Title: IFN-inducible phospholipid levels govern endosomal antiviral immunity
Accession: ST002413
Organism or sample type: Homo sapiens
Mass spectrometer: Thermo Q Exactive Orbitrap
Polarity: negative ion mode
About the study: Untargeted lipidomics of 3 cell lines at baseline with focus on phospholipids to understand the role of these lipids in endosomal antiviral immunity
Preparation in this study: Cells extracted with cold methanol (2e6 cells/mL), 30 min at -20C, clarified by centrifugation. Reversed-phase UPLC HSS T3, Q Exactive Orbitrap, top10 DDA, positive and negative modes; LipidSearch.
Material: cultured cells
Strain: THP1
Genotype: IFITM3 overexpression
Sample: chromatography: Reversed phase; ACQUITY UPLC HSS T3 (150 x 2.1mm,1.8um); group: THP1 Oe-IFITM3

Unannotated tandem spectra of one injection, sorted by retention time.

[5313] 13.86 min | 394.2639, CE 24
59.0125 : 100; 61.9869 : 38; 66.9274 : 6; 88.0109 : 8; 206.8272 : 10; 240.0297 : 9; 311.1703 : 31; 313.7416 : 11; 316.7012 : 11; 325.1840 : 45

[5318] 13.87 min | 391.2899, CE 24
59.0125 : 100; 60.0158 : 3; 92.0732 : 4; 92.0784 : 1; 236.1346 : 1; 255.9450 : 1; 331.2715 : 1

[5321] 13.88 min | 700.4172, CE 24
59.0125 : 1; 61.9870 : 11; 92.0763 : 2; 140.0106 : 2; 196.0384 : 1; 253.2176 : 8; 254.2217 : 2; 279.2336 : 100; 280.2055 : 1; 280.2370 : 34; 281.2427 : 5; 282.2530 : 1; 418.2740 : 3; 419.2786 : 2; 436.2851 : 7; 437.2866 : 3; 438.2927 : 1; 698.5120 : 5

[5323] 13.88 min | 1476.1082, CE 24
114.8977 : 5; 172.1647 : 6; 253.2176 : 33; 255.2330 : 23; 267.8780 : 6; 280.0351 : 6; 281.2492 : 100; 282.2523 : 10; 716.5231 : 56; 717.5269 : 16; 742.5304 : 9; 913.2260 : 8; 1097.9323 : 6; 1114.1312 : 6; 1138.2460 : 6; 1401.8463 : 6

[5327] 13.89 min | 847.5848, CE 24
59.0124 : 5; 61.9870 : 100; 89.0231 : 5; 92.0741 : 3; 112.9847 : 4; 127.0004 : 4; 129.9749 : 4; 168.0427 : 2; 279.2334 : 4; 281.2494 : 60; 282.2527 : 41; 283.2574 : 9; 303.2335 : 3; 506.3266 : 3; 507.3265 : 2; 770.5758 : 2; 771.5768 : 12; 772.5757 : 7

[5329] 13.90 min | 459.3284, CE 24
51.0374 : 5; 74.9768 : 4; 262.0605 : 3; 265.1994 : 3; 280.2905 : 4; 459.3279 : 100

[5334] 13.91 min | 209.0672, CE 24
62.9342 : 7; 65.9769 : 7; 76.9688 : 25; 119.9616 : 12; 164.8951 : 10; 191.0564 : 37; 207.0119 : 20; 209.0668 : 100

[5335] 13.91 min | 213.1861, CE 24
51.0171 : 6; 59.0125 : 16; 61.9870 : 9; 79.9563 : 7; 169.1599 : 8; 180.0334 : 17; 180.8589 : 9; 197.9918 : 20; 209.8482 : 7; 211.0634 : 15; 213.1861 : 100

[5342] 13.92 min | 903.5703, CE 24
92.0727 : 15; 116.9275 : 43; 116.9715 : 13; 141.0163 : 39; 142.9747 : 38; 143.9907 : 100; 261.8610 : 13; 281.2493 : 30; 295.8674 : 13; 456.4940 : 12; 581.0738 : 13

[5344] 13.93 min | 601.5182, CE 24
58.9544 : 6; 61.9870 : 100; 92.0738 : 13; 216.0228 : 8; 569.6099 : 9

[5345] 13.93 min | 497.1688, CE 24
72.9526 : 17; 92.0727 : 24; 156.0460 : 21; 156.1091 : 20; 270.1159 : 22; 343.1562 : 24; 497.1684 : 100

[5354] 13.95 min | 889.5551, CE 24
61.9840 : 13; 61.9870 : 77; 73.8916 : 7; 92.0728 : 17; 102.9557 : 12; 104.0742 : 7; 127.0004 : 100; 128.9584 : 24; 129.9749 : 75; 176.1242 : 8; 187.9716 : 7; 197.8207 : 8; 241.0112 : 10; 255.2329 : 9; 281.2499 : 9; 305.2496 : 16; 861.1905 : 8

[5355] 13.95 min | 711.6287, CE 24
51.9482 : 8; 61.9870 : 100; 92.0761 : 23; 114.0429 : 9; 178.0981 : 9; 279.2339 : 74; 378.2198 : 10

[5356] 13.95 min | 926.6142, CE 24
92.0717 : 38; 92.0779 : 20; 112.9844 : 11; 127.0000 : 19; 141.0164 : 100; 238.8270 : 11; 276.8157 : 12; 532.0077 : 12

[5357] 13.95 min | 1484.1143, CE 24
111.0780 : 8; 161.9863 : 8; 253.2177 : 11; 277.2177 : 37; 279.2340 : 58; 281.2492 : 27; 303.2326 : 17; 305.2489 : 100; 436.2821 : 18; 698.5178 : 19; 724.5312 : 71; 725.5319 : 23; 964.6699 : 11; 1262.3235 : 12

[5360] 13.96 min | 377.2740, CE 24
92.0738 : 100; 165.8491 : 42; 239.0939 : 42; 246.8020 : 44; 269.8753 : 38

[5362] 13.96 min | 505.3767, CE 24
59.0125 : 100; 61.9870 : 4; 92.0767 : 4; 375.9599 : 3; 445.3551 : 8; 446.3566 : 5; 459.3266 : 10; 460.3281 : 4

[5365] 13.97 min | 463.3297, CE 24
59.0125 : 100; 61.9869 : 26; 92.0752 : 18; 126.8789 : 6; 137.1326 : 6; 145.1889 : 7

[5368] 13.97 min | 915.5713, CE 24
83.0237 : 18; 106.0266 : 12; 127.0004 : 100; 128.9581 : 21; 129.9751 : 61; 281.2509 : 29; 772.5618 : 15

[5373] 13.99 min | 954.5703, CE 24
92.0748 : 36; 112.9845 : 100; 127.0003 : 88; 218.8868 : 15

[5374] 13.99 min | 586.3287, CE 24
61.9870 : 100; 92.0756 : 28; 304.0303 : 11; 514.5291 : 14

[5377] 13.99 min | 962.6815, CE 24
89.0230 : 50; 92.0723 : 67; 92.0774 : 49; 126.9997 : 36; 146.9066 : 30; 163.0138 : 35; 202.9872 : 100; 361.0669 : 39; 364.8263 : 46; 371.9367 : 36; 431.6934 : 42; 772.9496 : 47; 916.6701 : 76

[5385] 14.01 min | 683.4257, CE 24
90.0448 : 10; 92.0724 : 14; 189.8165 : 13; 223.0511 : 13; 232.7500 : 14; 407.0514 : 15; 450.0395 : 14; 505.3228 : 100; 506.3217 : 39

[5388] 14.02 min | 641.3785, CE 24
61.9870 : 22; 92.0751 : 100; 134.9809 : 26; 135.1773 : 27; 320.1313 : 33; 374.6530 : 28; 375.7466 : 29; 380.7188 : 33; 448.9009 : 29; 458.7019 : 30; 463.2755 : 46; 475.1961 : 28; 595.3848 : 42

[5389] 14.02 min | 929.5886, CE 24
141.0158 : 42; 142.9750 : 31; 143.9908 : 100; 281.2495 : 42; 297.3224 : 28; 340.1733 : 26

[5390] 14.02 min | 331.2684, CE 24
61.9870 : 17; 63.0214 : 12; 146.9946 : 14; 331.2689 : 100

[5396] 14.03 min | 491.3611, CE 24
61.9869 : 58; 92.0715 : 70; 92.0769 : 100; 126.0180 : 43

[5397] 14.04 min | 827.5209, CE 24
61.9870 : 43; 79.9004 : 6; 83.0239 : 7; 92.0742 : 15; 255.2322 : 6; 277.2182 : 15; 279.2336 : 91; 280.2369 : 8; 281.2496 : 100; 282.2525 : 23; 283.2636 : 13; 303.2334 : 16; 305.2499 : 38; 549.4526 : 6; 742.5369 : 12; 743.5469 : 10; 754.5767 : 13; 768.5590 : 11

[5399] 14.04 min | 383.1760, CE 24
59.0125 : 100; 61.9871 : 9; 92.0747 : 16; 96.8898 : 8; 316.7078 : 8; 323.1546 : 20; 324.1541 : 15; 381.3736 : 31

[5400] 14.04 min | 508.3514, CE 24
51.9561 : 11; 59.0125 : 100; 61.9870 : 88; 78.9810 : 9; 87.0185 : 10; 92.0725 : 30; 92.0776 : 14; 151.0428 : 11; 288.1223 : 11; 375.2849 : 11
